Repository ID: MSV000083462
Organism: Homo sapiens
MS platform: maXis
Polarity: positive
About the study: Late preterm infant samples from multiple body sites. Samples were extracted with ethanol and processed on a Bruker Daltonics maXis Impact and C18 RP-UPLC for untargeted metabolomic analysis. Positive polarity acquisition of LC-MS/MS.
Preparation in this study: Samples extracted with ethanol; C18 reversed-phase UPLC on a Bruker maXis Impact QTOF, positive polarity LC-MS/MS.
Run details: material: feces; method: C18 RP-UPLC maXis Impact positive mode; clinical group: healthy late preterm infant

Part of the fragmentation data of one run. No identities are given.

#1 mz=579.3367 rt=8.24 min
mz	152.9963	162.9809	180.9916	199.0023	216.9918	219.0080	235.0018	237.0542	244.9868	262.9979	264.0013	281.0102	319.0610	375.1261	393.1352	449.1978
Relative	0.078	0.087	0.496	0.085	0.074	0.086	0.385	0.093	0.207	1.000	0.099	0.040	0.137	0.051	0.052	0.078

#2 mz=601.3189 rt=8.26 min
mz	177.0308	179.0696	215.0448	259.0364	260.0430	315.1001	316.1029	443.1843	445.2023	471.1805	472.1836	499.2492	500.2515	501.2635	527.2445	528.2477	545.2556	546.2586	601.3187
Relative	0.031	0.145	0.016	0.143	0.016	0.387	0.050	0.037	0.018	0.101	0.023	0.118	0.027	0.034	0.154	0.036	0.176	0.044	1.000

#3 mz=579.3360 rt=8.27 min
mz	152.9961	162.9809	180.9912	199.0017	216.9921	219.0065	235.0018	237.0543	244.9869	262.9975	264.0002	281.0086	319.0616	375.1229	393.1360	449.1981
Relative	0.060	0.068	0.480	0.104	0.063	0.084	0.348	0.089	0.182	1.000	0.104	0.044	0.124	0.048	0.051	0.068

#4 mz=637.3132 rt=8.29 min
mz	147.1182	337.0267	393.0909	394.0936	469.1231	525.1855	526.1893	581.2501	582.2529	583.2553	637.3126
Relative	0.064	0.246	0.330	0.061	0.055	0.309	0.084	1.000	0.363	0.062	0.407

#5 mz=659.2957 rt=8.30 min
mz	137.0959	337.1047	394.0960	582.2531	583.2582	639.3146	656.4512	657.4629	659.2961
Relative	0.009	0.012	0.009	0.015	0.018	0.013	0.018	0.211	1.000

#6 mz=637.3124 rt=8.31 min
mz	147.1187	239.0477	337.0269	393.0898	394.0937	469.1211	525.1857	526.1891	581.2494	582.2530	583.2549	637.3126
Relative	0.102	0.051	0.281	0.418	0.068	0.059	0.326	0.097	1.000	0.335	0.070	0.375

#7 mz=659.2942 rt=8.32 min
mz	133.0898	582.2545	639.3311	656.4373	657.4613	659.2948
Relative	0.020	0.020	0.024	0.033	0.375	1.000

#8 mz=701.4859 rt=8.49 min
mz	184.0744	365.1377	699.4560	701.4901
Relative	1.000	0.068	0.061	0.740

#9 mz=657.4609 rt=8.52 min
mz	338.1127	339.1177	340.1166	345.1777	654.4483	654.4979	655.4492	657.4606
Relative	0.029	0.046	0.034	0.023	0.021	0.022	0.057	1.000

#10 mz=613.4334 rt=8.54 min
mz	133.0991	269.1924	295.1940	317.1760	427.3578	597.4106	610.3505	611.3626	611.4201	611.9161	613.4347
Relative	0.042	0.026	0.025	0.112	0.037	0.027	0.107	0.054	0.173	0.094	1.000

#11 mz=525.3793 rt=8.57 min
mz	207.1074	211.0972	212.1009	267.1210	313.2749	337.1047	522.3535	523.3651	525.3806
Relative	0.033	0.096	0.030	0.033	0.060	0.042	0.050	0.642	1.000

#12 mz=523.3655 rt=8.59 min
mz	121.1058	209.0785	211.0954	267.1230	313.2779	521.3493	523.3674
Relative	0.030	0.122	0.130	0.059	0.087	0.569	1.000
